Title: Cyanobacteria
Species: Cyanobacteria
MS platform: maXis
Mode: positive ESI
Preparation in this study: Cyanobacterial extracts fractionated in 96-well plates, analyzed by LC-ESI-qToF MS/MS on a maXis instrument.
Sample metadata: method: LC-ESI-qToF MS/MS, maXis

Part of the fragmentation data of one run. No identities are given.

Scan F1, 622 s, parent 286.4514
- weak (0-15%): 113.0635 / 145.9906 / 192.8779 / 196.9726 / 202.0482 / 202.9798 / 215.8813 / 220.9391 / 233.8974 / 257.0282 / 281.8265
- strong (50-100%): 284.2922

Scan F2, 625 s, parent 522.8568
- strong (50-100%): 114.0619 / 184.8883 / 243.1645 / 252.8718 / 270.3112 / 271.3204 / 298.3488 / 352.3972 / 375.1994 / 456.6792 / 478.4308 / 481.3731 / 485.8099 / 489.8046 / 518.5245 / 519.5671 / 520.5506 / 520.5859

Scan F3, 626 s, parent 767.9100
- medium (15-50%): 149.1298 / 158.0280 / 198.9765 / 257.1007 / 362.9185 / 429.2362 / 446.8803 / 469.2816 / 497.2971 / 608.1252 / 699.4721 / 729.2168 / 765.4841 / 765.5048
- strong (50-100%): 226.9486 / 430.9134 / 498.8991 / 566.8882

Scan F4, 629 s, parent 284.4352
- medium (15-50%): 200.9742 / 265.1548
- strong (50-100%): 79.9068 / 97.0981 / 125.1258 / 129.0601 / 158.8645 / 164.0040 / 207.1505 / 230.1807 / 230.8665 / 231.9589 / 241.1735 / 245.8745 / 256.8742 / 267.2617 / 268.2971 / 269.2986

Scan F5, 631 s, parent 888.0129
- weak (0-15%): 226.9469 / 521.2496 / 531.2435 / 532.2363 / 536.2369 / 548.2413 / 550.2513 / 559.2264 / 577.2422 / 592.2605 / 593.2646 / 610.1835 / 611.2753
- medium (15-50%): 549.2482 / 591.2619 / 608.2606 / 610.2737
- strong (50-100%): 609.2691

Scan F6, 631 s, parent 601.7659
- strong (50-100%): 106.9472 / 142.1643 / 142.9459 / 158.9663 / 186.1151 / 226.9508 / 329.2370 / 371.2328 / 430.9132 / 462.1814 / 465.7952 / 537.2587 / 562.3106 / 584.3348 / 587.4654 / 598.3217 / 598.4152 / 599.5471

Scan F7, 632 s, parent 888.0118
- weak (0-15%): 226.9510 / 495.5825 / 503.2453 / 531.2322 / 535.2355 / 536.2330 / 548.2431 / 550.2562 / 559.2291 / 560.2297 / 578.2374 / 611.2862
- medium (15-50%): 549.2496 / 591.2571 / 592.2567 / 608.2621 / 610.2725
- strong (50-100%): 609.2693

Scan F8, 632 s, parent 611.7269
- strong (50-100%): 200.9521 / 226.9472 / 306.8883 / 356.1355 / 386.8517 / 404.9165 / 439.1711 / 443.6776 / 529.6490 / 540.8904 / 572.1871 / 572.5727 / 577.8506 / 608.6491 / 608.8774 / 609.3587 / 609.4177 / 609.9532

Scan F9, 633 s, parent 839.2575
- weak (0-15%): 118.0550 / 290.0732 / 360.1684 / 635.8818 / 720.4223 / 729.3096 / 770.8632 / 791.5174
- medium (15-50%): 49.0040 / 158.9651 / 362.9224 / 498.9110 / 566.8941 / 634.8704 / 702.8707 / 703.8638 / 837.5877
- strong (50-100%): 226.9519

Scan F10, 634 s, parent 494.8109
- weak (0-15%): 149.0910 / 201.8582 / 270.3119 / 273.7940 / 347.1133 / 357.1532 / 371.1597 / 383.8941 / 417.7347 / 428.2516 / 447.1623 / 472.9759 / 492.5479
- medium (15-50%): 158.9619 / 242.2852 / 362.9306 / 426.2117
- strong (50-100%): 226.9499

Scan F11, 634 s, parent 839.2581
- weak (0-15%): 162.1264 / 188.9679 / 223.2127 / 294.9398 / 307.1841 / 469.5032 / 498.8905 / 568.9091 / 582.5177 / 613.4649 / 634.8661 / 770.8589 / 836.6105
- medium (15-50%): 362.9247 / 430.9145 / 566.8895 / 702.8648
- strong (50-100%): 226.9495

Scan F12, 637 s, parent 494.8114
- weak (0-15%): 158.9826 / 203.0645 / 204.8889 / 236.1022 / 292.9709 / 294.9331 / 330.2813 / 465.7774 / 489.8209 / 493.0580
- medium (15-50%): 90.9762 / 288.9239 / 362.9251 / 471.7969 / 491.2903 / 492.2900 / 493.0030
- strong (50-100%): 226.9503

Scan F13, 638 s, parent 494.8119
- weak (0-15%): 107.9663 / 242.0280 / 252.8727 / 269.3094 / 270.3267 / 312.1150 / 414.2662 / 455.2193 / 455.7841 / 463.7752 / 471.7880 / 493.0042
- medium (15-50%): 158.9633 / 294.9369 / 362.9243 / 430.9174 / 492.5528
- strong (50-100%): 226.9480

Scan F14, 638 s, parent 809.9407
- medium (15-50%): 158.9655 / 162.0459 / 374.1108 / 413.1897 / 430.1740 / 430.9094 / 569.3262 / 605.9165 / 669.4129 / 691.4419 / 712.3743 / 792.5344
- strong (50-100%): 226.9524 / 377.2694 / 497.3089 / 721.4521 / 722.4391 / 791.5308

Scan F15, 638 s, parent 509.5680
- medium (15-50%): 144.9923 / 158.9630 / 170.0241 / 213.0811 / 318.8048 / 371.8167 / 441.0209 / 442.8572 / 465.3921
- strong (50-100%): 226.9545 / 253.1544 / 306.8783 / 308.8963 / 320.8758 / 353.1123 / 371.1530 / 507.3094 / 507.4851

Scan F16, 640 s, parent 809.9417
- medium (15-50%): 146.1205 / 223.2044 / 226.9480 / 306.8817 / 373.1059 / 385.1840 / 402.7964 / 569.3250 / 625.3943 / 676.6484 / 679.4435 / 722.4534 / 745.4982 / 791.5302 / 807.3979 / 807.5411
- strong (50-100%): 497.3083 / 721.4439

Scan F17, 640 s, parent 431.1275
- weak (0-15%): 151.0756 / 158.9651 / 163.1418 / 175.1104 / 184.9041 / 206.8964 / 228.9527 / 296.2021 / 308.9172 / 320.8615 / 327.3040 / 340.3671 / 362.9284 / 393.3601 / 413.7519 / 429.3213
- medium (15-50%): 429.3709
- strong (50-100%): 226.9493

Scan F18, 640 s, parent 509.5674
- medium (15-50%): 170.9619 / 234.9210 / 273.1268 / 474.8095 / 493.5520 / 506.6605
- strong (50-100%): 144.1477 / 201.2091 / 226.9564 / 240.8994 / 256.3045 / 306.8912 / 308.8914 / 345.9068 / 408.0568 / 467.3559 / 507.3265 / 507.3938

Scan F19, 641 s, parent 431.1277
- weak (0-15%): 90.9731 / 91.9798 / 158.9625 / 164.8439 / 184.8932 / 227.9511 / 228.9780 / 252.8738 / 273.0117 / 294.9387 / 311.2986 / 320.8658 / 322.6709 / 362.9208 / 428.3021 / 428.7206
- medium (15-50%): 429.3728
- strong (50-100%): 226.9491

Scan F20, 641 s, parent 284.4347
- strong (50-100%): 126.9287 / 146.1204 / 157.1393 / 181.0740 / 205.0578 / 213.0896 / 218.9177 / 229.7801 / 240.2357 / 266.2778 / 269.3190 / 270.1131 / 282.2914

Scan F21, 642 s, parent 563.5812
- medium (15-50%): 158.9620 / 226.9513 / 294.9379 / 433.1942 / 436.2552 / 447.2162 / 448.2180 / 461.2319 / 462.2355 / 489.2740 / 535.2833 / 535.2991 / 536.2671 / 561.2859 / 561.3973
- strong (50-100%): 362.9247 / 430.9105 / 435.2559

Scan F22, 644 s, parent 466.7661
- medium (15-50%): 234.8776 / 324.3235 / 329.2620
- strong (50-100%): 158.9649 / 226.9436 / 242.9474 / 254.2755 / 259.1179 / 306.8599 / 352.8083 / 381.8501 / 406.2168 / 415.7119 / 450.0702 / 451.4431 / 463.7694 / 464.4810 / 465.2103

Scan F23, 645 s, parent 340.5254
- strong (50-100%): 100.0794 / 111.0749 / 111.1168 / 155.1053 / 158.9876 / 266.2611 / 298.3044 / 303.3083 / 304.3036 / 316.9416 / 338.1565 / 338.3338 / 338.3651

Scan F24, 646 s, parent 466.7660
- strong (50-100%): 133.0853 / 179.1164 / 232.1655 / 242.2852 / 262.9339 / 287.9385 / 295.9653 / 327.0348 / 329.1468 / 334.9260 / 346.8096 / 397.1529 / 397.3115 / 401.8218 / 421.4072 / 457.8200 / 463.7654 / 464.7836

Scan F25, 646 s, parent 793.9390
- medium (15-50%): 147.0766 / 346.2355
- strong (50-100%): 105.0665 / 158.9676 / 173.1355 / 191.0965 / 226.9515 / 362.9299 / 456.8498 / 497.3068 / 503.0827 / 522.5926 / 592.8013 / 660.7953 / 709.4005 / 727.4912 / 778.8325 / 790.6324

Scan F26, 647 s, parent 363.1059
- weak (0-15%): 81.0170 / 126.9667 / 158.9149 / 163.1187 / 184.8848 / 228.9471 / 238.9203 / 282.8596 / 286.3135 / 293.1787 / 320.2909 / 354.4288 / 360.3626 / 361.1449 / 361.2026 / 361.2474
- strong (50-100%): 158.9625 / 226.9498

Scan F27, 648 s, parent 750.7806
- weak (0-15%): 226.9498 / 430.9050 / 693.3474 / 713.3882 / 747.8556
- medium (15-50%): 710.3826 / 711.3790 / 712.3824
- strong (50-100%): 709.3799

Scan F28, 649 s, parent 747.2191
- weak (0-15%): 226.9498 / 438.3709 / 659.3790 / 693.3443 / 744.8503 / 745.4070
- medium (15-50%): 710.3855 / 711.3750
- strong (50-100%): 709.3806

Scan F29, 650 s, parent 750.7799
- weak (0-15%): 90.9749 / 158.9592 / 226.9489 / 693.3514 / 713.3872 / 747.8502 / 748.8502
- medium (15-50%): 712.3823
- strong (50-100%): 709.3801 / 710.3813 / 711.3796

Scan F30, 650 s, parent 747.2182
- weak (0-15%): 109.0979 / 158.9576 / 226.9473 / 243.9505 / 306.8951 / 317.0590 / 345.2441 / 592.4193 / 607.9937 / 653.3367 / 693.3491
- medium (15-50%): 710.3797 / 711.3781
- strong (50-100%): 709.3792

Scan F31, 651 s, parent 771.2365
- weak (0-15%): 200.9521 / 228.9548 / 229.2132 / 310.1281 / 362.9265 / 369.8735 / 373.2794 / 424.2127 / 429.0392 / 430.9144 / 432.1271 / 566.8856 / 704.2888 / 767.5190 / 768.5363
- medium (15-50%): 158.9610 / 498.9011
- strong (50-100%): 226.9484

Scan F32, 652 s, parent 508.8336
- medium (15-50%): 256.3011 / 306.8970 / 317.3175 / 346.7878 / 366.1747 / 400.9930 / 410.5038 / 439.1127 / 464.5075 / 469.3580 / 492.0584
- strong (50-100%): 158.9592 / 226.9522 / 441.2972 / 442.2932 / 442.3205 / 505.3944 / 507.3152

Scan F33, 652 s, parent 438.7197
- medium (15-50%): 158.9602 / 184.8822 / 201.1942 / 214.2470 / 243.2891 / 256.1514 / 321.6921 / 354.2680 / 372.1706 / 373.1794 / 382.1463 / 400.1328 / 436.4981 / 437.1843
- strong (50-100%): 371.1607

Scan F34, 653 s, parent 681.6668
- medium (15-50%): 227.9526 / 362.9377 / 444.8684 / 465.2339 / 466.2335 / 480.2489 / 503.2520 / 549.2826 / 580.2993 / 595.2771 / 607.3806 / 608.2817 / 678.4827 / 679.4587
- strong (50-100%): 158.9607 / 226.9501 / 593.2786 / 594.2825

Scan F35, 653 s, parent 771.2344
- weak (0-15%): 159.9677 / 227.9630 / 235.1310 / 281.0755 / 323.2462 / 352.9022 / 430.9117 / 457.3095 / 494.5723 / 568.8849 / 594.8351 / 634.8721 / 769.4048
- medium (15-50%): 362.9221 / 498.9001 / 566.8845 / 702.8699
- strong (50-100%): 226.9487

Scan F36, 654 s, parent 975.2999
- weak (0-15%): 112.1447 / 158.9620 / 173.0255 / 242.9273 / 320.8605 / 431.9199 / 631.2515 / 634.8776 / 703.8651 / 839.8352 / 971.6296
- medium (15-50%): 362.9242 / 430.9110 / 498.9029 / 566.8818 / 702.8693 / 838.8409
- strong (50-100%): 226.9486

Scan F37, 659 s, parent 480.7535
- medium (15-50%): 175.9223 / 226.9507 / 242.2787 / 255.8429 / 301.8899 / 334.7775 / 355.2166 / 363.2568 / 391.3304 / 406.1018 / 412.1306 / 442.3042 / 464.5158
- strong (50-100%): 228.2288 / 256.2607 / 257.2621 / 303.8359 / 441.2979

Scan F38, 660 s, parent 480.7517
- medium (15-50%): 158.9601 / 165.1631 / 181.0817 / 203.0928 / 205.1538 / 226.2494 / 226.9490 / 228.2292 / 242.2813 / 258.2792 / 343.2321 / 363.8669 / 373.2099 / 442.2991 / 478.3575 / 478.3985
- strong (50-100%): 256.2614 / 441.2987

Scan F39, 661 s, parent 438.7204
- medium (15-50%): 157.8306 / 158.9590 / 181.0575 / 204.9543 / 214.2544 / 215.2562 / 275.1226 / 366.2276 / 368.9934 / 402.2526 / 424.6975
- strong (50-100%): 223.0998 / 226.9502 / 243.2883 / 270.3153 / 371.1632 / 406.2251 / 436.4893

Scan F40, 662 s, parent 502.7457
- medium (15-50%): 226.9496 / 227.9525 / 252.8804 / 269.0867 / 295.1887 / 296.8764 / 318.8679 / 357.2700 / 475.2551 / 500.4618 / 500.5125
- strong (50-100%): 184.8850 / 320.8611 / 329.2473 / 330.2441 / 437.2254 / 500.3296 / 500.3639

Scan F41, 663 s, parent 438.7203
- medium (15-50%): 124.0332 / 135.0875 / 139.1132 / 239.1232 / 249.0673 / 305.1649 / 329.2369 / 331.1966 / 344.0323 / 362.2175 / 372.1661 / 402.4960 / 403.2508 / 414.0990 / 436.2957
- strong (50-100%): 214.2516 / 371.1614 / 404.8306

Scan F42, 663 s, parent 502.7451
- medium (15-50%): 188.0964 / 227.9509 / 228.9539 / 252.8744 / 296.9895 / 297.0958 / 333.1077 / 364.9212 / 411.3583 / 414.7795 / 486.3586 / 487.1268 / 488.9862
- strong (50-100%): 184.8865 / 226.9489 / 329.2422 / 363.9350 / 437.1795

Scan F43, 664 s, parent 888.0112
- weak (0-15%): 476.2577 / 515.2363 / 536.2377 / 537.2423 / 550.2473 / 559.2374 / 607.2538 / 869.5511
- medium (15-50%): 226.9502 / 531.2323 / 548.2474 / 549.2448 / 591.2549 / 592.2602 / 608.2615 / 610.2734 / 611.2781
- strong (50-100%): 609.2687

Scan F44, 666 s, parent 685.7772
- medium (15-50%): 119.0868 / 158.9670 / 239.1299 / 258.2034 / 264.2686 / 301.7135 / 331.1902 / 341.0723 / 348.3499 / 420.8160 / 482.7813 / 553.4424 / 583.8985 / 682.6553
- strong (50-100%): 150.1574 / 226.9468 / 253.8769 / 683.4334

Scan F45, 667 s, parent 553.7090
- medium (15-50%): 158.9659 / 226.9476 / 232.1236 / 232.1630 / 256.2504 / 268.3013 / 389.3922 / 505.8680 / 510.9916 / 537.5735 / 551.0355 / 551.8766
- strong (50-100%): 140.1481 / 420.8854 / 520.3089 / 550.6249 / 551.3573 / 551.6285

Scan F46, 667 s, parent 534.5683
- medium (15-50%): 198.0545 / 220.2324 / 268.2944 / 282.3193 / 283.3217 / 305.3321 / 531.4168 / 532.3423 / 532.6754
- strong (50-100%): 133.1015 / 158.9551 / 226.9515 / 228.2328 / 270.3111 / 284.2917 / 489.8010 / 531.3714 / 532.8641

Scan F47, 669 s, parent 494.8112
- weak (0-15%): 109.0966 / 111.0541 / 179.1700 / 207.2085 / 217.7946 / 264.1264 / 294.9405 / 443.4532 / 451.3600 / 452.9762 / 464.7440 / 487.8661 / 493.2721
- medium (15-50%): 158.9635 / 362.9236 / 455.3132 / 493.2191
- strong (50-100%): 226.9505

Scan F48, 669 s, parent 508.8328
- medium (15-50%): 158.9529 / 191.1299 / 243.2863 / 251.1385 / 281.8170 / 424.1616 / 431.3137 / 438.0049 / 440.1521 / 442.0619 / 466.8224 / 480.5150 / 505.4878 / 507.2205
- strong (50-100%): 371.1598 / 377.3002 / 439.1483 / 507.3256

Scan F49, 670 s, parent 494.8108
- weak (0-15%): 119.0502 / 158.9625 / 242.2886 / 294.9374 / 313.8194 / 319.8046 / 342.9020 / 357.1465 / 378.8448 / 443.4630 / 446.9334 / 454.9684 / 455.3167 / 456.3039 / 471.7936
- medium (15-50%): 362.9249 / 492.5471
- strong (50-100%): 226.9506

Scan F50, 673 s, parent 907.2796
- weak (0-15%): 431.9259 / 498.8961 / 905.5648
- medium (15-50%): 158.9633 / 362.9252 / 430.9086 / 537.2120 / 571.2335 / 581.2150 / 625.2599 / 626.2662 / 702.8666 / 770.8558 / 903.5659 / 904.5743 / 905.6209
- strong (50-100%): 226.9505 / 631.2541

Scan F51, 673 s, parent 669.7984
- medium (15-50%): 115.1103 / 184.8827 / 189.1382 / 218.9151 / 235.1347 / 247.0626 / 283.2597 / 304.2317 / 489.0804 / 498.9047 / 540.8778 / 642.5314 / 666.6332 / 667.6038
- strong (50-100%): 158.9610 / 226.9495 / 362.9284 / 430.9085

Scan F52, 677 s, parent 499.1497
- weak (0-15%): 90.9768 / 185.0527 / 288.0367 / 320.8670 / 347.8445 / 362.9253 / 363.2221 / 430.9092 / 453.4830 / 458.9407 / 480.8153 / 495.5663 / 495.8254 / 496.3163 / 496.5617 / 497.3291
- medium (15-50%): 158.9615
- strong (50-100%): 226.9489

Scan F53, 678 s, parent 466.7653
- medium (15-50%): 99.0015 / 146.1179 / 169.8941 / 265.9580 / 280.1389 / 397.1532 / 463.2646 / 463.2976 / 464.2844 / 464.5190 / 465.2255
- strong (50-100%): 226.9495

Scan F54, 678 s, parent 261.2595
- strong (50-100%): 132.0499 / 178.9860 / 219.0971 / 236.9531 / 242.1263 / 258.2745 / 259.0894 / 259.1119 / 259.1375 / 259.2804

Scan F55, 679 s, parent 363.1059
- weak (0-15%): 52.0372 / 85.9248 / 90.9749 / 150.0256 / 156.9820 / 217.0432 / 228.9527 / 233.0914 / 252.8729 / 265.1748 / 286.0242 / 320.8613 / 331.9905 / 360.1646 / 361.1975 / 361.2283
- strong (50-100%): 158.9626 / 226.9503

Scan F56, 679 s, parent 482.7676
- weak (0-15%): 102.0919 / 193.0794 / 228.2315 / 230.2415 / 237.1587 / 254.2818 / 255.2845 / 256.2655 / 258.2746 / 282.3145 / 342.2156 / 450.2355 / 464.5280 / 465.5115 / 475.7849 / 480.2701
- medium (15-50%): 481.2584
- strong (50-100%): 480.5128

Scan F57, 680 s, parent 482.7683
- weak (0-15%): 149.1084 / 172.1163 / 197.9736 / 210.1200 / 214.0143 / 254.2797 / 256.2633 / 258.8816 / 284.2941 / 328.9103 / 405.0718 / 441.2939 / 450.7386 / 480.3696 / 480.8377
- medium (15-50%): 481.2636
- strong (50-100%): 480.5132 / 480.5418

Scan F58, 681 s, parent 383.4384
- weak (0-15%): 161.0317 / 163.1113 / 180.9910 / 192.9884 / 206.0843 / 217.1109 / 256.2758 / 260.1477 / 273.0742 / 341.3920 / 341.9621 / 345.2182 / 381.0079 / 381.3303
- medium (15-50%): 315.2147 / 343.2247 / 344.2195
- strong (50-100%): 342.2180

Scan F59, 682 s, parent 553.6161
- weak (0-15%): 226.9444 / 254.2792 / 294.9328 / 402.1734 / 420.7905 / 420.8795 / 441.2172 / 455.3037 / 499.2859 / 545.8489 / 550.5557 / 550.6293 / 551.0421 / 551.6282 / 551.7002
- medium (15-50%): 498.2809 / 551.3553
- strong (50-100%): 497.2789

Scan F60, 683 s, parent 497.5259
- weak (0-15%): 90.9901 / 169.1946 / 207.9852 / 227.9574 / 294.9345 / 376.3535 / 411.1017 / 430.9114 / 453.7849 / 455.1295 / 495.3304
- medium (15-50%): 158.9595 / 362.9243 / 452.4850 / 495.8452
- strong (50-100%): 226.9489 / 494.5659 / 495.5684

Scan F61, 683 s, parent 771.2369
- weak (0-15%): 161.0972 / 228.9663 / 235.1251 / 322.2741 / 325.1380 / 363.9305 / 488.7802 / 494.5598 / 508.2511 / 566.8898 / 702.8672 / 769.3228 / 769.6613
- medium (15-50%): 158.9616 / 362.9233 / 430.9136 / 498.8963
- strong (50-100%): 226.9493

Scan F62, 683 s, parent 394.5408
- medium (15-50%): 231.0666 / 254.2411 / 284.9115 / 293.2028 / 323.2616 / 333.2171 / 342.1016 / 357.3118 / 372.8336 / 374.7378 / 391.8576
- strong (50-100%): 134.0923 / 158.9648 / 226.9467 / 322.2518

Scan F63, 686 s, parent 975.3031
- weak (0-15%): 379.9200 / 523.5917 / 634.8737 / 770.8527 / 838.8141 / 838.8599 / 937.4486 / 939.3259 / 971.6576 / 973.2367 / 973.6625
- medium (15-50%): 294.9387 / 362.9253 / 430.9151 / 498.8920 / 702.8588 / 906.8151
- strong (50-100%): 226.9501

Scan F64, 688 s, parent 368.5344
- weak (0-15%): 190.8955 / 195.0887 / 230.9873 / 236.9280 / 282.0699 / 282.2737 / 283.3164 / 284.3153 / 308.3271 / 308.3741 / 312.3352 / 325.2053 / 328.3490 / 366.1282
- medium (15-50%): 298.3130 / 327.3413
- strong (50-100%): 282.3130 / 326.3393

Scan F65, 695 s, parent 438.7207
- medium (15-50%): 187.0582 / 214.2514 / 228.9569 / 232.9028 / 242.2811 / 281.1420 / 300.9771 / 306.8984 / 372.9637 / 393.1855 / 398.3472 / 406.7145 / 429.8344
- strong (50-100%): 173.7880 / 363.9958 / 371.1580 / 407.1399 / 436.0030

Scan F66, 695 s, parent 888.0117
- weak (0-15%): 502.8684 / 522.2241 / 869.5735
- medium (15-50%): 226.9495 / 430.9076 / 485.2240 / 515.2421 / 531.2311 / 536.2411 / 548.2371 / 549.2404 / 559.2311 / 592.2580 / 608.2635 / 611.2740
- strong (50-100%): 591.2570 / 609.2711 / 610.2713

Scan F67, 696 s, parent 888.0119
- medium (15-50%): 226.9485 / 362.9195 / 498.8954 / 531.2335 / 550.2438 / 559.2257 / 560.2366 / 566.8845 / 577.2372 / 592.2572 / 593.2723 / 608.2548 / 610.2748 / 611.2812 / 869.5579
- strong (50-100%): 549.2438 / 591.2577 / 609.2673

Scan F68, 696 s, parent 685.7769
- medium (15-50%): 235.1215 / 376.1480 / 428.2349 / 432.9252 / 433.3310 / 483.3307 / 554.8984 / 556.4937 / 619.5026
- strong (50-100%): 173.1520 / 226.9455 / 605.1846 / 605.4097 / 605.4634 / 606.4077 / 611.1809 / 683.1715 / 683.4380

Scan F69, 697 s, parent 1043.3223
- weak (0-15%): 158.9072 / 158.9603 / 294.9374 / 321.8769 / 404.8703 / 413.1598 / 424.9021 / 498.8982 / 507.1380 / 631.2448 / 770.8516 / 906.8653 / 910.8768 / 1039.7690
- medium (15-50%): 362.9218 / 430.9131 / 906.8174
- strong (50-100%): 226.9494

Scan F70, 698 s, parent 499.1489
- weak (0-15%): 159.9675 / 181.1940 / 227.9529 / 294.9393 / 388.8474 / 430.9136 / 494.5679 / 495.3425 / 495.5680 / 495.8363 / 496.3267 / 496.5713 / 497.3334 / 497.3932 / 497.5448
- medium (15-50%): 158.9627 / 362.9243
- strong (50-100%): 226.9492

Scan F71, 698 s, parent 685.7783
- medium (15-50%): 145.0609 / 173.1512 / 238.1027 / 311.2955 / 320.8627 / 340.9758 / 345.2380 / 517.4876 / 546.9268 / 605.4156 / 621.4012 / 674.8776 / 681.4271 / 682.4922
- strong (50-100%): 226.9513 / 606.4093 / 621.4608 / 683.4323

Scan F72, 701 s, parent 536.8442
- medium (15-50%): 158.9682 / 240.2579 / 282.3106 / 336.9312 / 458.9380 / 492.5691 / 534.5500 / 535.0863 / 535.2658
- strong (50-100%): 201.1022 / 226.9512 / 265.9623 / 284.2976 / 285.3357 / 330.8421 / 453.7890 / 534.6031 / 535.3118

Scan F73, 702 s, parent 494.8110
- weak (0-15%): 90.9715 / 178.0483 / 213.2733 / 214.1575 / 271.2007 / 319.7797 / 358.9926 / 425.2862 / 453.3373 / 453.7874 / 455.3152 / 463.2707 / 484.8527 / 492.5459 / 493.2913
- medium (15-50%): 158.9628 / 362.9255
- strong (50-100%): 226.9504

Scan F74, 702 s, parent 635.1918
- weak (0-15%): 124.0870 / 156.9876 / 226.9902 / 256.9650 / 275.1173 / 294.9310 / 329.1519 / 363.9187 / 364.9276 / 402.9253 / 431.9180 / 482.5350
- medium (15-50%): 158.9633 / 498.9015 / 633.4174
- strong (50-100%): 226.9492 / 362.9240 / 430.9135
